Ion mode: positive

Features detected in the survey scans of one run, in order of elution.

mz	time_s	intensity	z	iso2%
143.964	1115	3.2e1	-	-
179.072	1115	2.0e0	-	-
155.969	1115	3.0e0	-	-
111.028	1116	6.1e0	-	-
143.089	1117	3.0e0	-	-
373.784	1117	3.0e0	-	-
111.997	1117	2.0e0	-	-
143.365	1117	2.0e0	-	-
111.971	1120	1.3e1	-	-
136.952	1121	4.1e0	-	-
391.801	1121	3.0e0	-	-
263.876	1121	1.6e1	-	-
408.787	1123	1.2e1	-	-
407.784	1123	3.0e0	-	-
258.890	1123	3.0e1	-	-
140.964	1123	7.1e0	-	-
130.008	1123	5.1e0	-	-
107.952	1124	1.4e1	-	-
112.957	1124	8.1e0	-	-
191.935	1124	4.1e0	-	-
145.931	1124	3.1e1	-	-
151.946	1124	3.0e0	-	-
512.816	1125	7.1e0	-	-
117.937	1125	3.1e1	-	-
115.966	1125	6.6e0	-	-
217.857	1125	4.1e0	-	-
130.971	1126	3.6e1	-	-
135.946	1126	2.5e1	-	-
303.889	1126	1.0e1	-	-
160.967	1127	3.0e0	-	-
145.937	1127	3.7e1	-	-
184.991	1127	9.1e0	-	-
130.967	1128	3.7e1	-	-
154.965	1128	1.0e1	-	-
137.972	1128	6.1e0	-	-
135.950	1129	2.1e1	-	-
111.033	1129	6.1e0	-	-
155.021	1129	3.0e0	-	-
143.963	1129	3.3e1	-	-
106.990	1130	5.1e0	-	-
149.956	1131	8.1e0	-	-
142.967	1131	2.5e1	-	-
140.963	1131	6.1e0	-	-
111.969	1132	9.7e0	-	-
182.985	1132	1.1e1	-	-
137.967	1133	5.1e0	-	-
163.946	1135	1.5e1	-	-
263.871	1136	1.1e1	-	-
101.965	1136	5.8e0	-	-
280.876	1136	4.1e0	-	-
106.991	1137	6.1e0	-	-
145.933	1138	3.8e1	-	-
363.802	1138	8.5e0	-	-
149.957	1139	4.1e0	-	-
143.962	1140	3.0e1	-	-
117.939	1140	2.9e1	-	-
116.954	1140	6.1e0	-	-
111.031	1140	4.1e0	-	-
160.971	1140	2.0e0	-	-
107.950	1141	1.3e1	-	-
142.962	1141	2.0e1	-	-
100.933	1141	1.7e1	-	-
129.950	1141	6.1e0	-	-
159.968	1142	1.4e1	-	-
142.967	1142	2.0e1	-	-
182.964	1143	1.4e1	-	-
158.006	1143	6.1e0	-	-
145.930	1143	3.9e1	-	-
130.971	1143	3.4e1	-	-
186.966	1144	2.5e1	-	-
154.969	1145	9.1e0	-	-
217.871	1145	3.0e0	-	-
118.946	1147	3.7e1	-	-
136.940	1147	4.1e0	-	-
143.964	1148	3.2e1	-	-
164.962	1148	3.0e0	-	-
130.972	1148	3.6e1	-	-
117.939	1149	3.1e1	-	-
186.960	1149	2.7e1	-	-
139.967	1149	1.4e1	-	-
106.999	1149	4.1e0	-	-
130.969	1151	2.8e1	-	-
258.891	1151	1.5e1	-	-
195.914	1151	8.1e0	-	-
139.993	1151	3.6e0	-	-
111.022	1151	4.1e0	-	-
151.954	1151	4.1e0	-	-
137.969	1152	4.1e0	-	-
111.034	1152	4.1e0	-	-
137.962	1153	6.1e0	-	-
221.047	1153	2.0e0	-	-
142.968	1153	2.4e1	-	-
146.942	1153	1.7e1	-	-
241.886	1153	1.1e1	-	-
112.960	1153	5.1e0	-	-
149.953	1154	6.1e0	-	-
119.057	1154	2.0e0	-	-
130.971	1155	2.6e1	-	-
107.953	1155	1.1e1	-	-
135.948	1155	2.5e1	-	-
145.938	1157	3.7e1	-	-
371.321	1157	3.0e0	-	-
130.967	1157	2.6e1	-	-
159.969	1157	1.1e1	-	-
408.797	1157	7.1e0	-	-
163.945	1158	1.7e1	-	-
262.867	1158	9.6e0	-	-
135.945	1159	2.7e1	-	-
453.783	1160	8.1e0	-	-
303.879	1160	4.1e0	-	-
107.951	1162	1.4e1	-	-
186.959	1163	2.6e1	-	-
140.997	1165	6.1e0	-	-
101.967	1165	4.1e0	-	-
114.962	1166	1.1e1	-	-
